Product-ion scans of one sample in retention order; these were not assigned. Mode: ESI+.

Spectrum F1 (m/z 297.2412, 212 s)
        Mass    Rel. Int.
=========================
      99.097           35
     107.048           27
     140.994           23
     156.166           17
     161.002           31
     179.176           37
     184.892           20
     191.910           20
     237.060           37
     254.885           18
     257.057           15
     257.236           35
     260.123           40
     269.847           22
     272.978           21
     275.144           16
     280.262            6
     297.240          100

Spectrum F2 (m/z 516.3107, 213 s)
        Mass    Rel. Int.
=========================
      89.060           69
     133.084          100
     134.095           44
     142.091           44
     146.091           42
     175.041           37
     177.112           31
     177.146           45
     199.117           46
     205.083           47
     217.045           35
     221.138           47
     239.909           56
     240.127           33
     317.125           39
     331.284           31
     336.913           35
     371.416           37
     414.768           40
     431.018           33
     434.351           35
     443.175           32
     445.228           26
     455.318           32
     456.775           24
     459.890           51
     505.775           33
     516.309           37

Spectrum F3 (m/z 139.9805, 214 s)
        Mass    Rel. Int.
=========================
      82.026          100
      98.958           56
      98.982           45
     114.100           16
     116.970           55
     139.984           73

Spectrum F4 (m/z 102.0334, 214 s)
        Mass    Rel. Int.
=========================
      79.016          100
      83.049           38
      84.041           40
      88.025           70
      97.034           43

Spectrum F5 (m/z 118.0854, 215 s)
        Mass    Rel. Int.
=========================
     108.012           16
     118.085          100

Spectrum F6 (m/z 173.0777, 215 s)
        Mass    Rel. Int.
=========================
      84.956           20
     132.004           30
     140.039           26
     152.066           21
     155.099           16
     162.005           26
     162.089            3
     173.076          100

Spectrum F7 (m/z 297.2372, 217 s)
        Mass    Rel. Int.
=========================
     174.986           94
     179.001           23
     210.918           69
     211.947           81
     234.968           75
     239.229           77
     252.074          100
     257.243           97
     258.254           92
     275.151           67
     276.161           69
     279.225           52
     285.048           87

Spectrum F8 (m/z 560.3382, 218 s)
        Mass    Rel. Int.
=========================
      89.056           32
     133.083          100
     135.150           32
     139.107           39
     164.100           42
     221.138           32
     274.070           30
     275.065           28
     299.110           32
     310.028           38
     314.955           33
     318.128           22
     320.928           25
     330.001           36
     337.041           29
     341.068           24
     350.818           19
     373.396           46
     380.963           21
     445.107           27
     447.976           33
     455.149           23
     483.008           35
     499.180           26
     519.486           25
     523.203           24
     532.535           31
     537.943           47

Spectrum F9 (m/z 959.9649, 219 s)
        Mass    Rel. Int.
=========================
     378.979           23
     424.719           22
     457.991           18
     486.505           13
     565.260           20
     584.012           34
     592.968           15
     670.742           21
     697.053           30
     702.106           25
     730.909            9
     733.023           24
     738.048           22
     741.254           36
     791.125           19
     798.568            4
     820.896           25
     847.868           37
     858.914           11
     959.959          100

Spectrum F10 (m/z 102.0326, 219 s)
        Mass    Rel. Int.
=========================
      79.019          100
      84.960           57
      88.018           77
      91.965           23
      97.031           72
      98.025           58
      99.960           26

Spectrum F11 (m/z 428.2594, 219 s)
        Mass    Rel. Int.
=========================
     132.018           14
     132.106           59
     155.104           29
     188.098           22
     198.098           36
     229.997           36
     230.117           24
     245.960           39
     271.922           18
     310.844           35
     368.163           25
     369.022           22
     369.247           26
     389.104           30
     406.001           10
     407.216           30
     409.208           14
     413.207            7
     416.337           14
     428.264          100

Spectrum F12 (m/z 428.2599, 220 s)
        Mass    Rel. Int.
=========================
     124.080           15
     132.101           42
     133.103           19
     134.105            3
     155.042            5
     162.107           18
     177.117           11
     218.121            6
     241.049           11
     295.070            5
     297.160           14
     303.184           14
     328.184           14
     333.031           16
     339.242           13
     343.219           13
     362.036            9
     384.144           17
     392.059           10
     403.230           20
     408.874           22
     422.672            9
     426.248           22
     428.257          100

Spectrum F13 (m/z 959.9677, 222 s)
        Mass    Rel. Int.
=========================
     129.049           32
     337.107           16
     434.853           25
     490.103           20
     537.666            4
     539.900            6
     595.987           27
     619.011           30
     654.042           33
     678.989           27
     702.068           28
     712.807           23
     722.735           30
     739.663           13
     750.876           24
     751.382           17
     752.385           17
     805.289           18
     811.071           14
     862.763           29
     874.128           32
     909.756           24
     934.707           25
     940.966           20
     957.980           16
     959.958          100

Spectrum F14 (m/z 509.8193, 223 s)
        Mass    Rel. Int.
=========================
      89.058           47
     103.074          100
     117.092           47
     124.082           59
     133.081           75
     147.103           80
     155.099           62
     164.102           48
     171.110           38
     175.107           40
     188.101           44
     193.140           47
     199.028           48
     206.127           34
     217.124           57
     230.150           53
     237.158           54
     239.133           53
     240.130           65
     246.996           35
     300.008           39
     301.007           41
     327.975           40
     339.201           43
     356.985           48
     395.993           41
     434.070           35
     498.563           50

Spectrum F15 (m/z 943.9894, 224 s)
        Mass    Rel. Int.
=========================
     127.947           11
     432.100           18
     438.134           14
     439.062           37
     461.170           17
     477.219           14
     489.087           16
     494.921           10
     506.947           18
     548.708           15
     551.837           18
     553.837           12
     566.224           19
     595.875           19
     633.893           17
     657.198           24
     748.698           16
     758.867            9
     769.153           17
     782.214           10
     826.453           20
     836.232            6
     838.625           12
     887.871           20
     897.803           21
     933.261           10
     943.993          100

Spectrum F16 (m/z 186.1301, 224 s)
        Mass    Rel. Int.
=========================
      75.025           65
      84.958           59
     114.951           43
     116.972           40
     123.116           32
     126.074           16
     127.091           55
     143.998           50
     145.105          100
     162.008           51
     163.113           51
     163.830           28
     164.115           57
     166.969            5
     167.008           36
     167.939           50
     169.119           41
     169.209           34
     180.023           40
     181.124           44
     181.954           43
     182.121           37
     183.852           14
     186.129           94

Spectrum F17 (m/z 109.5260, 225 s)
        Mass    Rel. Int.
=========================
      87.003           93
      90.946          100
      99.012           82

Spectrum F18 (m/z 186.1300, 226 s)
        Mass    Rel. Int.
=========================
      75.024           45
      89.045           38
      97.046           47
     103.058           25
     127.093           42
     133.032           50
     145.098           37
     155.000           24
     161.202           53
     162.006           36
     163.117           65
     179.981           28
     181.120           74
     186.129          100

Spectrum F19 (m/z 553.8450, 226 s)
        Mass    Rel. Int.
=========================
     103.078           32
     117.092           35
     133.087           81
     147.100           72
     150.963           37
     157.086           47
     177.109           45
     217.121          100
     221.138           32
     250.908           35
     339.978           52
     367.233           34
     391.921           32
     395.487           45
     401.874           39
     405.200           35
     429.068           32
     439.246           40
     451.496           40
     455.013           39
     484.289           36
     509.000           31
     516.296           33
     520.279           33
     531.502           48
     532.003           56
     541.028           35
     552.024           31

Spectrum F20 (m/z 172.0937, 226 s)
        Mass    Rel. Int.
=========================
      96.869            6
     100.950           47
     128.017           57
     140.996           47
     143.993           40
     149.934           37
     172.092          100

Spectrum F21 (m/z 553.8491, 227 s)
        Mass    Rel. Int.
=========================
      89.055          100
     103.076           92
     133.085           98
     144.075           69
     199.129           44
     222.150           40
     243.150           46
     261.147           48
     261.173           63
     265.162           53
     283.008           47
     283.175           50
     302.689           60
     307.181           48
     319.125           47
     371.221           55
     388.838           45
     393.166           45
     393.197           68
     404.476           42
     408.006           41
     432.650           64
     457.327           46
     527.523           44
     531.998           43
     534.868           44
     548.335           44
     553.852           41

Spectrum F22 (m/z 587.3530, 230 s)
        Mass    Rel. Int.
=========================
      89.055           86
     103.078           94
     147.105           90
     172.089           90
     174.783           59
     177.114          100
     187.102           99
     191.131           74
     201.007           83
     221.132           77
     243.150           93
     281.025           84
     296.181           73
     305.178           91
     329.063           56
     335.852           59
     337.092           63
     341.228           70
     347.004           91
     385.029           80
     457.651           57
     468.310           54
     471.232           77
     478.097           84
     576.861           59
     578.849           57
     584.872           94
     587.355           79

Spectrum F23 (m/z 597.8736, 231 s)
        Mass    Rel. Int.
=========================
     103.074           54
     124.078           32
     133.084          100
     147.099           60
     173.100           28
     217.124           37
     221.132           35
     223.061           32
     235.154           31
     243.143           48
     261.131           29
     262.063           34
     265.087           28
     267.173           40
     280.688           53
     283.189           32
     289.685           43
     299.041           34
     311.093           31
     318.205           41
     330.713           37
     381.126           33
     469.279           28
     484.779           29
     487.176           32
     496.474           30
     500.144           30
     589.342           30

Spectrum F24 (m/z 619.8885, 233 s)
        Mass    Rel. Int.
=========================
      87.043           38
     103.074           67
     133.084          100
     133.100           29
     140.075           29
     147.099           29
     147.121           29
     166.087           33
     177.108           29
     197.011           27
     221.141           34
     235.129           32
     243.165           26
     244.911           26
     317.702           38
     318.202           34
     318.926           29
     321.869           26
     330.045           40
     345.019           28
     353.216           29
     384.195           38
     385.236           28
     414.279           31
     419.983           25
     481.266           32
     540.011           55
     614.637           25

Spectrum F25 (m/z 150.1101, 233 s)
        Mass    Rel. Int.
=========================
      86.098           71
     109.104          100
     114.968           66
     116.972           59
     128.026           91
     129.036          100
     131.147           75
     132.004           47
     139.011           79
     150.110           72

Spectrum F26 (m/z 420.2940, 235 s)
        Mass    Rel. Int.
=========================
     103.072            7
     114.090            8
     119.973           10
     132.101           25
     133.087            8
     133.103            7
     144.072            8
     155.097           13
     177.114            8
     195.121            6
     219.112            9
     253.190            8
     271.185           10
     281.025           10
     313.204           10
     315.215           35
     315.255            6
     316.184            6
     316.219            6
     317.982            7
     319.189            7
     375.223            8
     376.217            6
     376.962            6
     377.255            8
     385.247            6
     417.246            6
     420.298          100

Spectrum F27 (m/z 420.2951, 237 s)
        Mass    Rel. Int.
=========================
      89.061            3
     114.090            3
     121.098            2
     132.102           50
     133.084            4
     133.107            4
     153.122            3
     158.963            3
     168.104            2
     223.168            2
     230.790            2
     235.883            2
     253.176            2
     271.191           13
     271.224            3
     273.202            4
     275.048            2
     283.182            3
     315.214           13
     316.214            4
     358.255            3
     389.328            3
     402.286            2
     403.258            3
     420.297          100

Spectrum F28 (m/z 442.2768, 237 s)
        Mass    Rel. Int.
=========================
      87.043           12
     102.066           20
     103.077           15
     111.071           16
     132.102           64
     133.085           15
     133.107           12
     134.045           13
     165.979           14
     168.107           11
     220.016           19
     233.200           17
     241.148           11
     265.142           23
     273.018           14
     294.176           12
     303.669           21
     335.146           13
     398.323           20
     398.843           13
     401.312           17
     402.819           13
     404.237           11
     421.206           19
     425.305           14
     436.201           13
     440.009           17
     442.276          100

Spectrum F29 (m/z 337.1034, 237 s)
        Mass    Rel. Int.
=========================
     153.095           19
     176.982           15
     251.053           17
     263.965           25
     278.143           20
     278.176           22
     313.207           11
     314.049           12
     315.071           20
     319.198           19
     319.284           18
     320.298           18
     337.106          100

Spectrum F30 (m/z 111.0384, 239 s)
        Mass    Rel. Int.
=========================
      77.997           48
      79.019           33
      82.021           48
      87.005          100
      87.021           55
      88.023           50
      91.024           40
      96.006           39
      97.027           67
      99.013           82
     100.938           13
     108.996           16
     109.031           11

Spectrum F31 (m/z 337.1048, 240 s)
        Mass    Rel. Int.
=========================
     125.023           23
     206.892           19
     212.996           22
     234.045           27
     241.933           21
     254.026           22
     259.857           22
     267.163           22
     279.029           16
     292.953           19
     303.029           13
     311.875           13
     313.996           22
     320.298           22
     321.341           25
     335.099           16
     335.237           12
     337.105          100

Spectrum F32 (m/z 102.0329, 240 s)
        Mass    Rel. Int.
=========================
      79.017           47
      84.955           49
      91.961           46
      94.005          100

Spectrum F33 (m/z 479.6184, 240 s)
        Mass    Rel. Int.
=========================
      75.072           55
      90.063           54
     115.073           42
     133.086          100
     140.091           78
     147.097           36
     177.113           87
     179.123           39
     184.122           39
     185.046           33
     195.115           62
     199.126           30
     217.121           36
     221.115           47
     265.175           44
     298.169           34
     331.220           37
     339.158           37
     341.200           44
     359.024           39
     401.304           48
     421.035           27
     424.203           32
     445.187           30
     447.169           33
     464.738           29
     469.774           34
     477.206           34

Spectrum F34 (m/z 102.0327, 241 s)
        Mass    Rel. Int.
=========================
      79.015           65
      79.955           16
      88.022           77
      91.028           26
      97.012           38
      97.027          100
     100.035           50

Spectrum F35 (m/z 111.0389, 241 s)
        Mass    Rel. Int.
=========================
      82.996           73
      87.003          100
      88.020           65
      96.011           87
      97.022           77
      97.085           64
      99.014           71
     101.034           86

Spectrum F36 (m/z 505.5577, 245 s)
        Mass    Rel. Int.
=========================
      89.060           35
     102.068           30
     117.088           26
     133.087          100
     149.056           29
     166.095           24
     168.099           37
     177.108           87
     188.917           27
     199.131           35
     206.004           30
     218.112           36
     220.804           36
     221.132           25
     221.156           25
     230.117           32
     231.119           23
     264.816           25
     266.157           25
     275.180           36
     281.992           26
     283.172           31
     307.171           21
     330.999           29
     365.882           24
     442.502           34
     456.694           30
     469.662           26

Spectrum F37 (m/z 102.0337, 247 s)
        Mass    Rel. Int.
=========================
      79.020           81
      80.022           40
      88.022           98
      91.026           36
      97.026          100
     100.027           56
     100.133           19

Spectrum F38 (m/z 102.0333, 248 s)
        Mass    Rel. Int.
=========================
      79.017           51
      88.022          100
      92.120           16
      97.028           99

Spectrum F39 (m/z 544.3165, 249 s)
        Mass    Rel. Int.
=========================
      80.054           60
      87.045           25
      89.059           69
     102.067           32
     123.903           39
     124.080           38
     133.085           54
     146.095           33
     150.970           35
     155.102           64
     164.102           28
     168.106           54
     169.018           34
     177.110          100
     221.141           51
     227.105           27
     254.137           22
     279.813           36
     287.190           26
     320.913           23
     328.212           24
     435.774           25
     459.272           23
     485.322           28
     498.489           27
     498.998           27
     499.482           26
     532.768           33

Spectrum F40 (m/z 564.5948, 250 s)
        Mass    Rel. Int.
=========================
      89.058           65
     102.067           33
     117.112           35
     131.068           25
     133.084          100
     144.043           31
     146.092           50
     147.037           34
     155.102           34
     166.086           25
     168.108           27
     177.112           93
     190.117           33
     199.122           62
     205.149           25
     206.795           28
     208.129           27
     221.138           44
     235.815           32
     243.156           26
     248.793           25
     263.149           29
     265.160           37
     295.183           28
     315.205           28
     408.240           28
     524.008           28
     547.097           32

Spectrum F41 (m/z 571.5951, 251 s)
        Mass    Rel. Int.
=========================
      87.043           23
      87.064           41
      89.062           23
     102.068           68
     124.080           29
     133.087          100
     134.088           32
     144.077           31
     159.101           36
     164.096           31
     177.111           51
     199.126           28
     208.127           36
     221.138           30
     243.143           26
     252.166           36
     265.165           30
     277.709           31
     281.882           32
     283.175           42
     309.189           44
     332.219           25
     335.881           30
     351.962           39
     393.205           24
     418.778           32
     442.481           23
     513.341           24

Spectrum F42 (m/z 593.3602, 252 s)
        Mass    Rel. Int.
=========================
      87.041           21
      89.059          100
     102.068           25
     124.078           43
     133.087           79
     134.085           20
     140.126           22
     144.074           20
     155.101           24
     166.095           21
     177.111           37
     178.117           18
     199.128           25
     210.116           25
     212.135           18
     221.136           18
     240.106           26
     243.153           32
     248.968           24
     257.134           24
     265.162           20
     269.824           19
     278.193           48
     302.188           18
     335.229           25
     366.231           26
     459.796           27
     569.299           20

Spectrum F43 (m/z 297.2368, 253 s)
        Mass    Rel. Int.
=========================
      83.085           27
     114.094           46
     125.032           32
     168.078           30
     183.917           27
     192.097           30
     211.059           28
     239.238           30
     257.143           32
     257.245           37
     275.167           35
     282.159           30
     297.240          100

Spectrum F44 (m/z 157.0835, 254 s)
        Mass    Rel. Int.
=========================
     157.029           42
     157.083          100

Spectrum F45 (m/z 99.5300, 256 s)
        Mass    Rel. Int.
=========================
      88.022          100
      96.006           14
      97.026           55

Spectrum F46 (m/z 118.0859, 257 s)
        Mass    Rel. Int.
=========================
     102.015           13
     118.086          100

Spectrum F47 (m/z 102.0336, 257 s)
        Mass    Rel. Int.
=========================
      79.015          100
      88.022           36
      91.033           36
      97.028           37

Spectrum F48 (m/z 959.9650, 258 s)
        Mass    Rel. Int.
=========================
     154.096           38
     180.114           51
     227.165           42
     249.933           32
     369.962           43
     375.878           31
     425.075           46
     462.131           38
     464.853           47
     465.947           30
     489.786           40
     513.747           23
     584.017           22
     598.878           31
     643.041           35
     656.602           27
     700.658           35
     726.943           41
     745.997           40
     749.792           48
     764.925           27
     811.728           27
     818.073           28
     844.005           23
     893.050           35
     897.214           35
     902.778           25
     959.970          100

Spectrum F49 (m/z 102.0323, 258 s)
        Mass    Rel. Int.
=========================
      78.936           24
      79.016           46
      84.960           20
      88.022          100
      88.117            4
      97.029           49
     100.030           25

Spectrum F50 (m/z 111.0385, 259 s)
        Mass    Rel. Int.
=========================
      79.017           50
      87.004           85
      87.088           16
      99.014          100
     102.051           70

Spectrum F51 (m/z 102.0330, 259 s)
        Mass    Rel. Int.
=========================
      79.016           51
      80.255            5
      88.022          100
      89.135            5
      90.524           65
      93.537           16
      99.530           56
     100.031           19

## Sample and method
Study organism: Homo sapiens
Mass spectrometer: maXis
Sample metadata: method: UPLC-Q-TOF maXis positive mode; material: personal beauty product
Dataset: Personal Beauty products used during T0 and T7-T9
